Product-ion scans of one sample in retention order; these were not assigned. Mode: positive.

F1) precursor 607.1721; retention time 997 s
**Intense (> 33 %)** 163.0603, 237.0792
**Moderate (8–33 %)** 149.0447, 181.0710, 221.0841, 225.0427, 281.0509, 299.0614, 311.0978
**Faint (≤ 8 %)** 147.0654, 207.0321, 223.0278, 241.0376, 297.0463, 341.0172, 355.0699, 359.0289, 385.1165

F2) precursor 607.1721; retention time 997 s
**Intense (> 33 %)** 162.9507, 237.0007, 311.0053, 384.9911
**Faint (≤ 8 %)** 132.9315, 148.9975, 180.9775, 207.0349, 280.9403, 354.9676, 429.1209, 503.0801, 551.2092, 589.4788

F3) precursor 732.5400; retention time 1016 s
**Intense (> 33 %)** 183.9770
**Moderate (8–33 %)** 184.9736, 185.9844
**Faint (≤ 8 %)** 591.5286, 714.6151

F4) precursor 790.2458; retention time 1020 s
**Intense (> 33 %)** 237.0793, 281.0508, 285.0097, 341.0175, 355.0697
**Moderate (8–33 %)** 149.0446, 184.0731, 223.0639, 225.0425, 266.9987, 299.0616, 359.0281, 415.0382, 429.0875
**Faint (≤ 8 %)** 147.0656, 207.0321, 221.0840, 311.0977

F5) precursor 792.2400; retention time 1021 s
**Intense (> 33 %)** 184.0732
**Moderate (8–33 %)** 237.0795, 281.0510, 341.0186, 343.0155, 355.0692, 356.0712, 357.0673
**Faint (≤ 8 %)** 149.0447, 223.0634, 238.0797, 239.0771, 282.0506, 283.0482, 285.0089, 299.0618, 359.0295, 361.0262

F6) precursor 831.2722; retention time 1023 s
**Intense (> 33 %)** 183.9924, 489.0787, 711.0894, 727.0741
**Moderate (8–33 %)** 184.9435, 281.1099, 355.1125, 476.2233, 552.3896, 578.4307, 718.7373, 773.5635, 814.7381, 815.5234
**Faint (≤ 8 %)** 250.3018, 636.9631, 712.3878, 741.0334

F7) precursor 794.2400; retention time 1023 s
**Intense (> 33 %)** 184.0731
**Moderate (8–33 %)** 185.0767
**Faint (≤ 8 %)** 124.9996

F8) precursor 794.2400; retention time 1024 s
**Intense (> 33 %)** 184.0015, 507.0239, 735.4001, 744.9630
**Moderate (8–33 %)** 185.1078, 283.1655, 357.1502, 429.0082, 431.0992, 432.1193, 433.0256, 447.1578, 504.0945, 505.0180, 506.0478, 743.4985, 759.0951
**Faint (≤ 8 %)** 373.0627

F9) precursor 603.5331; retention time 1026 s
**Intense (> 33 %)** 263.2065, 267.2169, 319.2517
**Moderate (8–33 %)** 135.1068, 137.0485, 149.0439, 161.1634, 163.0885, 175.0776, 177.1199, 245.2219, 249.1922, 265.2273, 341.4103, 529.4796, 547.4625, 585.4930
**Faint (≤ 8 %)** 191.1091

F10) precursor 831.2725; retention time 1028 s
**Intense (> 33 %)** 184.0085, 771.5109, 772.6024
**Moderate (8–33 %)** 250.2501, 488.4776, 489.5439, 506.4785, 647.4566, 711.5571, 770.5208, 813.6607
**Faint (≤ 8 %)** 185.1389, 273.2338, 476.3316, 477.4594, 507.4489, 576.2476, 814.6379

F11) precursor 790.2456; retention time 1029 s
**Intense (> 33 %)** 184.0732, 237.0793, 355.0700
**Moderate (8–33 %)** 149.0443, 223.0635, 266.9993, 281.0509, 285.0099, 299.0616, 341.0175, 359.0286
**Faint (≤ 8 %)** 207.0313, 221.0838, 225.0436, 371.1001, 415.0378, 429.0872, 668.4326

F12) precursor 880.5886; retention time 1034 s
**Intense (> 33 %)** 556.5002, 576.2626, 600.2078, 697.6166, 820.5844, 821.4218, 880.5826
**Moderate (8–33 %)** 184.0144, 478.2920, 502.3564, 526.3556, 625.2723, 802.6567, 822.5941, 828.6559, 830.8946, 844.5056, 862.7087

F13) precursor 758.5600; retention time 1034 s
**Intense (> 33 %)** 184.0037
**Moderate (8–33 %)** 184.9744, 185.9606
**Faint (≤ 8 %)** 428.9931

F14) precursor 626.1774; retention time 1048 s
**Intense (> 33 %)** 355.0696
**Moderate (8–33 %)** 221.0842, 237.0793, 281.0509
**Faint (≤ 8 %)** 149.0447, 163.0603, 239.0949, 266.9987, 285.0095, 299.0615, 371.0647, 400.9841, 415.0366, 489.0558

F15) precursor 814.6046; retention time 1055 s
**Intense (> 33 %)** 184.0731, 502.3307
**Moderate (8–33 %)** 503.3317, 504.3499, 796.5769
**Faint (≤ 8 %)** 110.9687, 209.9150, 222.0729, 236.7562, 245.7695, 289.9234, 353.3828, 468.9557, 548.7418, 601.9173, 612.2044, 621.9047, 768.9827

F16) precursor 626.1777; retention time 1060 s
**Intense (> 33 %)** 355.0698
**Moderate (8–33 %)** 221.0844, 237.0794, 281.0512, 299.0616, 400.9843, 415.0368
**Faint (≤ 8 %)** 149.0448, 163.0605, 239.0950, 266.9988, 285.0096, 341.0176, 371.0649, 418.9949, 429.0885, 489.0556

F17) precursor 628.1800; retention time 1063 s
**Intense (> 33 %)** 355.0695, 356.0701, 357.0671
**Moderate (8–33 %)** 163.0603, 221.0841, 237.0791, 239.0770, 281.0508, 417.0341, 491.0539
**Faint (≤ 8 %)** 222.0846, 223.0807, 238.0799, 283.0480, 299.0620, 301.0589, 373.0606, 402.9810

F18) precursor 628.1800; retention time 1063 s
**Intense (> 33 %)** 237.0509, 239.0720, 355.0533, 356.0893, 357.0727, 579.0137, 595.0915, 611.0654
**Moderate (8–33 %)** 238.0308, 341.3219, 577.8039
**Faint (≤ 8 %)** 281.0609, 311.0606, 313.2024, 342.3902, 373.0378, 594.1364, 609.9201

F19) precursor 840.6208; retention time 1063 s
**Intense (> 33 %)** 781.4076, 782.4844
**Moderate (8–33 %)** 183.9483, 556.1946, 560.3078, 657.5048, 780.3224, 808.5120, 821.7661, 822.6583
**Faint (≤ 8 %)** 502.4391, 544.3998, 559.6307, 669.6458, 739.2552, 751.6606, 794.6163, 804.4438

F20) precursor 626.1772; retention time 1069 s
**Intense (> 33 %)** 355.0696
**Moderate (8–33 %)** 221.0842, 237.0793, 281.0510, 299.0615, 400.9840, 415.0365
**Faint (≤ 8 %)** 149.0448, 163.0604, 239.0947, 266.9987, 285.0097, 341.0173, 371.0647, 418.9943, 429.0890, 489.0553

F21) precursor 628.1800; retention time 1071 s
**Intense (> 33 %)** 355.0699, 356.0705, 357.0674
**Moderate (8–33 %)** 221.0842, 237.0792, 239.0762, 281.0511, 417.0357
**Faint (≤ 8 %)** 149.0449, 163.0603, 223.0802, 238.0799, 283.0488, 299.0614, 301.0581, 373.0611, 402.9814, 491.0568

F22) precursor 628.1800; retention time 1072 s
**Intense (> 33 %)** 237.0593, 239.0536, 341.2859, 355.0732, 356.0626, 357.0544, 578.9998, 610.9636
**Moderate (8–33 %)** 238.0912, 595.1273
**Faint (≤ 8 %)** 269.2632, 281.1588, 342.3705, 373.1562, 576.8669, 577.8335, 611.6832

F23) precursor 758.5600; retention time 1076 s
**Intense (> 33 %)** 183.9945
**Moderate (8–33 %)** 184.9891, 186.0007
**Faint (≤ 8 %)** 758.5714

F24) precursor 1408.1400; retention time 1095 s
**Intense (> 33 %)** 703.5994, 704.5466, 886.6307, 887.5714
**Moderate (8–33 %)** 705.4995, 888.5176
**Faint (≤ 8 %)** 685.5510, 686.5488, 717.5485, 718.5654

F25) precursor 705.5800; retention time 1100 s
**Intense (> 33 %)** 184.0733
**Moderate (8–33 %)** 185.0769, 186.0776
**Faint (≤ 8 %)** 124.9998

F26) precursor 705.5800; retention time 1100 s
**Intense (> 33 %)** 184.0157
**Moderate (8–33 %)** 184.9801, 186.0123, 687.5146
**Faint (≤ 8 %)** 686.5609

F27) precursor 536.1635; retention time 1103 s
**Intense (> 33 %)** 149.0448, 281.0511, 299.0617, 415.0370
**Moderate (8–33 %)** 147.0657, 221.0844, 223.0638, 326.9659, 341.0178, 344.9765, 359.0287
**Faint (≤ 8 %)** 167.0555, 207.0323, 225.0430, 239.0951, 355.0702

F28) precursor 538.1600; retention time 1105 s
**Intense (> 33 %)** 149.0447, 281.0509, 282.0514, 283.0481, 299.0611, 301.0588, 417.0343
**Moderate (8–33 %)** 147.0654, 151.0414, 221.0843, 223.0664, 300.0619, 328.9630, 343.0148, 346.9733, 361.0257, 415.0361, 416.0364

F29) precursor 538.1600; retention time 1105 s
**Intense (> 33 %)** 505.0374, 521.0545
**Moderate (8–33 %)** 281.0103, 283.0089, 520.2227
**Faint (≤ 8 %)** 282.0509, 299.0271, 300.9902, 504.1548

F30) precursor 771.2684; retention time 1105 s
**Intense (> 33 %)** 184.0050
**Moderate (8–33 %)** 711.3636, 712.4792
**Faint (≤ 8 %)** 185.0728, 646.4988, 647.4783

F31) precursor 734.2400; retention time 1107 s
**Intense (> 33 %)** 184.0251, 685.1088
**Moderate (8–33 %)** 185.0431, 684.1569
**Faint (≤ 8 %)** 185.9682, 237.0237, 238.0704, 239.0462

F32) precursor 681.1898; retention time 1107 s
**Intense (> 33 %)** 237.0791
**Moderate (8–33 %)** 149.0446, 163.0603, 221.0842, 281.0509, 299.0616
**Faint (≤ 8 %)** 147.0654, 181.0709, 207.0309, 223.0636, 225.0424, 239.0952, 285.0092, 297.0455, 311.0975, 341.0173, 355.0696

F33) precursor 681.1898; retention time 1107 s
**Intense (> 33 %)** 237.0919
**Moderate (8–33 %)** 162.9457, 311.1290, 385.1258, 459.1365
**Faint (≤ 8 %)** 207.0266, 223.0371, 281.0466, 355.1322, 429.1491

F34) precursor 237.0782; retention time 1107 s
**Intense (> 33 %)** 73.0181, 163.1605, 171.1270, 201.2162, 219.1977
**Moderate (8–33 %)** 104.8989, 159.0569, 166.1732, 175.0386, 179.1988, 207.1306, 218.2328
**Faint (≤ 8 %)** 95.0948

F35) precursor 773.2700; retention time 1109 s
**Intense (> 33 %)** 184.0731
**Moderate (8–33 %)** 185.0767, 186.0773
**Faint (≤ 8 %)** 93.8627, 124.9024, 151.0135, 184.1084, 195.7785, 242.7302, 276.7348, 296.8900, 297.7401, 298.1772, 301.3121, 446.8868, 564.9894, 600.6950, 741.8068

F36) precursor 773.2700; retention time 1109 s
**Intense (> 33 %)** 184.1087, 713.3899
**Moderate (8–33 %)** 185.0512, 186.1095, 648.5804, 714.4871, 755.5963
**Faint (≤ 8 %)** 166.0904, 388.2775, 389.3071, 476.2751, 478.3874, 510.2748, 554.2314, 649.5493, 673.4446, 754.7704, 757.5479

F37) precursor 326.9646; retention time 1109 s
**Intense (> 33 %)** 195.1333, 239.2498, 281.1464, 309.1526
**Moderate (8–33 %)** 89.0159, 139.9480, 175.1043, 231.2288, 243.2761, 299.1072

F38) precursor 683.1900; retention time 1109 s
**Intense (> 33 %)** 237.0792, 239.0758
**Moderate (8–33 %)** 149.0448, 163.0602, 221.0846, 238.0798, 281.0511
**Faint (≤ 8 %)** 164.0587, 165.0563, 181.0710, 223.0783, 225.0424, 282.0521, 283.0493, 299.0625, 311.0959, 313.0981, 357.0685

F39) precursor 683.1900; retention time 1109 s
**Intense (> 33 %)** 236.9989, 238.0628, 239.0737
**Moderate (8–33 %)** 163.0590, 311.0240, 387.0428, 461.1658
**Faint (≤ 8 %)** 163.9602, 206.9315, 207.9712, 223.0131, 224.9956, 312.0140, 312.9934, 385.0422, 459.0671, 460.1953, 542.4865

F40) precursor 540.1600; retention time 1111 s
**Intense (> 33 %)** 149.0446, 151.0414, 283.0480, 285.0457, 301.0585, 419.0322
**Moderate (8–33 %)** 147.0654, 223.0790, 281.0510, 282.0515, 284.0480, 299.0600, 300.0611, 302.0588, 303.0560, 345.0131, 417.0331, 418.0348

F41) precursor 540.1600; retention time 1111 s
**Intense (> 33 %)** 507.0687, 523.0994
**Moderate (8–33 %)** 283.0603
**Faint (≤ 8 %)** 281.0410, 282.1350, 284.0827, 285.0603, 301.0457, 506.1681, 522.1838

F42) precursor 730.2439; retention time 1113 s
**Intense (> 33 %)** 681.0549
**Moderate (8–33 %)** 184.0079, 237.0297
**Faint (≤ 8 %)** 311.0463, 679.7380

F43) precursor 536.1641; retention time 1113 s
**Intense (> 33 %)** 149.0446, 281.0508, 299.0612, 415.0364
**Moderate (8–33 %)** 147.0654, 221.0841, 223.0635, 326.9654, 341.0171, 344.9760, 359.0282
**Faint (≤ 8 %)** 167.0552, 225.0430, 239.0947, 355.0686, 503.1065

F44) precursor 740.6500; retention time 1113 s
**Intense (> 33 %)** 184.0339
**Moderate (8–33 %)** 185.0388, 186.0300, 722.6115
**Faint (≤ 8 %)** 599.4548, 710.8788

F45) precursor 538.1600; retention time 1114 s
**Intense (> 33 %)** 149.0446, 281.0506, 282.0510, 283.0479, 299.0608, 301.0588, 417.0340
**Moderate (8–33 %)** 147.0654, 151.0414, 221.0845, 223.0664, 300.0620, 328.9627, 343.0155, 346.9734, 361.0251, 415.0370, 416.0371

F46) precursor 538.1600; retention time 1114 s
**Intense (> 33 %)** 504.9586, 520.9924
**Moderate (8–33 %)** 282.9712
**Faint (≤ 8 %)** 281.0297, 281.9637, 301.0172

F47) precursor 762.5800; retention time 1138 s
**Intense (> 33 %)** 184.0732, 185.0769, 186.0776
**Moderate (8–33 %)** 187.0812
**Faint (≤ 8 %)** 124.9997

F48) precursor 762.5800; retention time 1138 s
**Intense (> 33 %)** 184.0415, 185.0201, 186.0312
**Moderate (8–33 %)** 187.0356

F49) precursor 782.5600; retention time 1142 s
**Intense (> 33 %)** 722.5042, 723.4489
**Moderate (8–33 %)** 184.0325, 598.4620, 599.4776, 721.5906
**Faint (≤ 8 %)** 597.5006

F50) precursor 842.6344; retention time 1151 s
**Intense (> 33 %)** 184.0732, 659.4998
**Moderate (8–33 %)** 146.9815, 637.5189
**Faint (≤ 8 %)** 161.1140, 244.8015, 286.2134, 408.8701, 432.4979, 446.6586, 474.3210, 549.4962, 584.7354, 731.7969, 783.4995, 787.0716, 804.8940, 814.5042

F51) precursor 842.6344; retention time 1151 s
**Intense (> 33 %)** 783.3809, 784.5214
**Moderate (8–33 %)** 659.4896
**Faint (≤ 8 %)** 184.1073

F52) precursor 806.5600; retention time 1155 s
**Intense (> 33 %)** 146.9816, 623.5002, 747.4926, 806.5658
**Moderate (8–33 %)** 184.0731, 601.5188
**Faint (≤ 8 %)** 465.2368

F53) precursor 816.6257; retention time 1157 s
**Intense (> 33 %)** 184.0231
**Moderate (8–33 %)** 550.3720, 757.3716, 758.5181
**Faint (≤ 8 %)** 504.3469, 505.2737, 506.3706, 674.6751, 675.5032

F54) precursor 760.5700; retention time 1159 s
**Intense (> 33 %)** 183.9981
**Moderate (8–33 %)** 185.0030, 186.0150

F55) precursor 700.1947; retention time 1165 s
**Intense (> 33 %)** 237.0793, 341.0174, 355.0697, 429.0883
**Moderate (8–33 %)** 149.0448, 163.0604, 221.0843, 225.0427, 281.0510, 359.0284
**Faint (≤ 8 %)** 239.0949, 285.0093, 299.0612, 311.0975, 371.0646, 400.9843, 445.0841, 475.0038

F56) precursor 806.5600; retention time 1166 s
**Intense (> 33 %)** 146.9816, 623.5002, 747.4924
**Moderate (8–33 %)** 601.5186, 806.5656
**Faint (≤ 8 %)** 184.0731, 491.2526

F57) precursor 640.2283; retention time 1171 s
**Intense (> 33 %)** 236.9881
**Moderate (8–33 %)** 311.0020, 370.9702
**Faint (≤ 8 %)** 206.9739, 354.9671, 369.1062, 385.0005, 444.9791, 459.0327, 519.0120

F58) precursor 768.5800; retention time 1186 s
**Intense (> 33 %)** 184.0127
**Moderate (8–33 %)** 185.0349, 627.5008, 709.5359
**Faint (≤ 8 %)** 186.0132, 481.3388, 526.3479, 527.3961, 528.3925, 585.4553, 626.4288

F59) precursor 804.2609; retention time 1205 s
**Intense (> 33 %)** 755.0530
**Moderate (8–33 %)** 236.9734, 754.1554
**Faint (≤ 8 %)** 310.9893, 459.1014, 532.9676

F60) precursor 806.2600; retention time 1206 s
**Intense (> 33 %)** 237.0791
**Moderate (8–33 %)** 238.0796, 239.0755
**Faint (≤ 8 %)** 146.9817, 163.0603, 184.0730, 223.0634, 311.0976, 313.0953, 623.4999

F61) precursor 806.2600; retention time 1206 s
**Intense (> 33 %)** 757.1710
**Moderate (8–33 %)** 237.0660, 747.4309, 756.4123
**Faint (≤ 8 %)** 238.0713, 239.0578, 535.1166, 755.3459

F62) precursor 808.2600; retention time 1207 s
**Intense (> 33 %)** 237.0792, 238.0798, 239.0757
**Moderate (8–33 %)** 184.0731, 240.0768
**Faint (≤ 8 %)** 146.9818, 163.0608, 223.0653, 225.0596, 241.0714, 311.0982, 312.0985, 313.0956, 624.5029

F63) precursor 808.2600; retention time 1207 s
**Intense (> 33 %)** 759.1394
**Moderate (8–33 %)** 237.0782, 239.0493, 748.4652, 758.3092
**Faint (≤ 8 %)** 238.0657, 749.5401, 757.1999

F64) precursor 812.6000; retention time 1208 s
**Intense (> 33 %)** 184.0259
**Moderate (8–33 %)** 185.0085
**Faint (≤ 8 %)** 186.0646

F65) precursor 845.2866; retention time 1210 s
**Intense (> 33 %)** 785.4545, 786.5095
**Moderate (8–33 %)** 184.0552, 464.3049, 661.5430, 662.5840, 757.5445, 784.4903
**Faint (≤ 8 %)** 466.4129, 550.5841, 674.5456, 703.3842, 759.6893, 797.5173, 798.4335, 826.9866, 832.4912, 833.5864

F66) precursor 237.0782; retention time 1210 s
**Intense (> 33 %)** 104.0963, 219.1920
**Moderate (8–33 %)** 123.0706, 161.8459, 179.0119, 201.1914
**Faint (≤ 8 %)** 89.0308, 153.1334, 224.1235

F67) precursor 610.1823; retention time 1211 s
**Intense (> 33 %)** 221.0842, 355.0695
**Moderate (8–33 %)** 149.0447, 239.0948, 266.9987, 281.0509, 285.0095, 299.0614, 400.9840, 415.0364
**Faint (≤ 8 %)** 147.0655, 225.0428, 326.9653, 344.9764, 418.9948, 489.0553

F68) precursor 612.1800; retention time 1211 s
**Intense (> 33 %)** 221.0841, 355.0695, 356.0699, 357.0671
**Moderate (8–33 %)** 149.0446, 222.0845, 223.0803, 239.0947, 266.9985, 281.0509, 282.0512, 283.0480, 285.0093, 287.0065, 299.0609, 301.0588, 402.9816, 417.0338

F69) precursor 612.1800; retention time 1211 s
**Intense (> 33 %)** 355.0602, 356.0675, 357.0241
**Faint (≤ 8 %)** 221.0511, 223.0544, 281.0139, 282.0545, 283.0043, 371.0570, 372.0467, 373.0504, 579.1131, 595.0666

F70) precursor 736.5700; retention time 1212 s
**Intense (> 33 %)** 184.0731
**Moderate (8–33 %)** 185.0767, 186.0775
**Faint (≤ 8 %)** 124.9997

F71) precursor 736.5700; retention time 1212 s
**Intense (> 33 %)** 184.0331
**Moderate (8–33 %)** 184.9934, 186.0009

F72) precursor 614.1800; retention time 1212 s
**Intense (> 33 %)** 357.0672, 358.0676, 359.0648
**Moderate (8–33 %)** 149.0447, 151.0410, 221.0841, 222.0847, 223.0806, 268.9954, 283.0481, 287.0064, 301.0588, 355.0695, 356.0700, 402.9812, 403.9810, 404.9788, 419.0326

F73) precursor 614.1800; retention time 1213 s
**Intense (> 33 %)** 357.0852, 358.0756, 359.0703
**Moderate (8–33 %)** 355.1067, 356.1404, 581.1123
**Faint (≤ 8 %)** 221.0981, 223.0811, 269.0994, 281.0711, 283.1141, 284.0536, 373.1392, 374.0621, 375.0513, 597.1418

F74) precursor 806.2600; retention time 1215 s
**Intense (> 33 %)** 237.0792
**Moderate (8–33 %)** 238.0797, 239.0755
**Faint (≤ 8 %)** 163.0605, 184.0728, 223.0634, 311.0973, 313.0949

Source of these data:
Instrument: LTQ Velos ETD
Sample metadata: run type: pooled QC; method: LC-MS/MS lipidomics positive mode
Study: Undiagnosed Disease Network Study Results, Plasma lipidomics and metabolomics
